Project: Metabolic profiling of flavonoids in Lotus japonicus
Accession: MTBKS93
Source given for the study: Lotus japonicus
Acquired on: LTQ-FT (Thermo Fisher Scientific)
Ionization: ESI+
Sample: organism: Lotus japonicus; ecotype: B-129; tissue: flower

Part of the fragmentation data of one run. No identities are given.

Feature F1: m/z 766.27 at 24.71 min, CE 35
{"mz": [243.99, 245.14, 261.88, 331.09, 332.19, 377.97, 399.49, 405.78, 406.95, 423.79, 424.89, 466.23, 469.12, 470.02, 543.80, 561.05, 561.82, 562.85, 662.93, 663.71, 746.94, 747.81], "rel": [100, 4, 16, 69, 2, 3, 3, 40, 3, 72, 3, 10, 35, 4, 11, 13, 35, 3, 4, 4, 2, 3]}

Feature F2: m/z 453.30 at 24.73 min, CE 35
{"mz": [146.09, 188.09, 205.14, 206.12, 249.00], "rel": [7, 41, 100, 3, 4]}

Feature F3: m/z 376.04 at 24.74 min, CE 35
{"mz": [307.96, 308.98], "rel": [100, 12]}

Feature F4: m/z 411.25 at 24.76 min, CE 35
{"mz": [188.13, 189.11, 205.12, 206.08, 207.09], "rel": [28, 6, 100, 29, 2]}

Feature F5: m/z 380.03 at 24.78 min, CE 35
{"mz": [310.01, 310.96, 311.94, 312.91], "rel": [29, 40, 100, 14]}

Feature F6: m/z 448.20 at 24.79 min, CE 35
{"mz": [230.13, 259.16, 260.12, 277.17, 284.15, 285.19, 301.13, 302.09, 319.12, 320.10, 385.04, 388.24, 402.21, 403.24, 406.18, 407.12, 413.13, 430.20, 431.26, 432.28], "rel": [2, 100, 16, 9, 46, 9, 56, 21, 27, 4, 2, 7, 5, 2, 45, 9, 3, 44, 20, 2]}

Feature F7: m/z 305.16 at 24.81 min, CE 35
{"mz": [143.97, 145.10, 205.09, 216.97, 242.31, 250.11, 258.16, 259.13, 260.22, 261.16, 261.98, 263.10, 263.97, 269.01, 276.84, 282.21, 284.84, 286.08, 287.37, 288.20, 289.13, 305.23], "rel": [100, 6, 3, 5, 8, 6, 6, 44, 10, 7, 3, 4, 3, 4, 7, 6, 7, 14, 17, 21, 48, 25]}

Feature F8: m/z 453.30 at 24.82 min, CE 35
{"mz": [146.07, 188.08, 189.00, 205.10, 206.08, 249.05], "rel": [8, 42, 2, 100, 3, 5]}

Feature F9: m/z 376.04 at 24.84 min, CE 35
{"mz": [307.92, 308.92], "rel": [100, 13]}

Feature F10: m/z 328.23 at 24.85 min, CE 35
{"mz": [165.11, 251.01, 283.14, 284.15], "rel": [3, 3, 100, 12]}

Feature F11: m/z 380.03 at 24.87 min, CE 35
{"mz": [309.93, 311.00, 311.99, 312.97], "rel": [23, 47, 100, 13]}

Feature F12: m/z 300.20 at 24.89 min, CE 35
{"mz": [283.10, 284.19], "rel": [100, 4]}

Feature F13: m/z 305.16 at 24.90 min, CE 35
{"mz": [143.98, 145.08, 172.00, 216.56, 224.08, 239.43, 240.91, 246.05, 252.76, 255.27, 258.55, 259.18, 260.04, 269.14, 270.34, 283.11, 286.09, 287.16, 288.25, 289.14, 295.54, 305.21], "rel": [52, 6, 5, 13, 8, 6, 6, 5, 6, 6, 10, 13, 16, 10, 5, 7, 35, 16, 42, 100, 5, 39]}

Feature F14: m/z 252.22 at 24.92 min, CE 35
{"mz": [116.95, 162.10, 173.03, 174.15, 175.17, 195.14, 207.08, 208.04, 211.09, 234.03, 235.18], "rel": [3, 4, 3, 5, 7, 3, 100, 11, 6, 3, 3]}

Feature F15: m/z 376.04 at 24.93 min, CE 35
{"mz": [307.94, 308.91], "rel": [100, 14]}

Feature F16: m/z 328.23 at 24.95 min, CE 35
{"mz": [283.16, 284.17], "rel": [100, 13]}

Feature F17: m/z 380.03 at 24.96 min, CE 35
{"mz": [309.96, 310.93, 311.93, 312.93], "rel": [18, 40, 100, 12]}

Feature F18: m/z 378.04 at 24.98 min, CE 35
{"mz": [308.07, 309.22, 310.00, 311.03], "rel": [5, 23, 100, 12]}

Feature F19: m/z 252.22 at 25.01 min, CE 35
{"mz": [173.08, 174.12, 175.10, 195.12, 207.11, 208.09, 210.05, 211.14, 212.97, 232.93, 235.07], "rel": [3, 3, 5, 3, 100, 10, 3, 5, 2, 3, 3]}

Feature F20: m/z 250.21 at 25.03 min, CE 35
{"mz": [100.94, 115.06, 116.19, 117.02, 172.99, 174.05, 175.08, 230.91], "rel": [6, 31, 2, 11, 100, 11, 9, 5]}

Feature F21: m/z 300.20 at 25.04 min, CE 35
{"mz": [283.09, 284.17], "rel": [100, 6]}

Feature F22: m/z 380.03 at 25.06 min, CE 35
{"mz": [310.08, 311.13, 311.99, 313.03], "rel": [19, 53, 100, 13]}

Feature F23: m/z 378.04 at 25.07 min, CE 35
{"mz": [308.00, 309.20, 310.01, 310.97], "rel": [5, 20, 100, 10]}

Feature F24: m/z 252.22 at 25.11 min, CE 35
{"mz": [115.90, 172.92, 174.14, 175.11, 195.27, 207.09, 208.22, 211.00, 233.01, 235.10], "rel": [2, 3, 3, 7, 4, 100, 8, 4, 2, 3]}

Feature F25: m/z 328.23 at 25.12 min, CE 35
{"mz": [166.11, 250.85, 283.11, 284.13], "rel": [4, 3, 100, 13]}

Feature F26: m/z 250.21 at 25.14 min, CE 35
{"mz": [101.12, 114.98, 116.12, 117.00, 173.03, 174.11, 175.09, 230.93], "rel": [7, 31, 3, 12, 100, 9, 7, 5]}

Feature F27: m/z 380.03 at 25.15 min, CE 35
{"mz": [309.97, 310.94, 311.93, 312.92], "rel": [16, 43, 100, 12]}

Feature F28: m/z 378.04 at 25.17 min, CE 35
{"mz": [308.03, 309.16, 309.94, 310.91], "rel": [5, 21, 100, 12]}

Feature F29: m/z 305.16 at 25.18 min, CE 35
{"mz": [143.24, 216.43, 217.23, 253.10, 257.39, 259.14, 260.18, 260.99, 263.17, 264.13, 268.82, 269.74, 275.53, 283.71, 286.17, 287.24, 288.19, 289.06, 294.64, 296.35, 297.45, 305.24], "rel": [6, 10, 16, 11, 7, 14, 9, 12, 8, 11, 14, 9, 7, 6, 41, 37, 12, 100, 8, 6, 10, 25]}

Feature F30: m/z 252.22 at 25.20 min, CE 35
{"mz": [114.99, 173.12, 174.26, 175.18, 195.17, 197.19, 207.09, 208.19, 210.91, 230.55, 233.07, 234.05, 235.00], "rel": [2, 3, 4, 5, 3, 2, 100, 9, 6, 2, 2, 4, 4]}
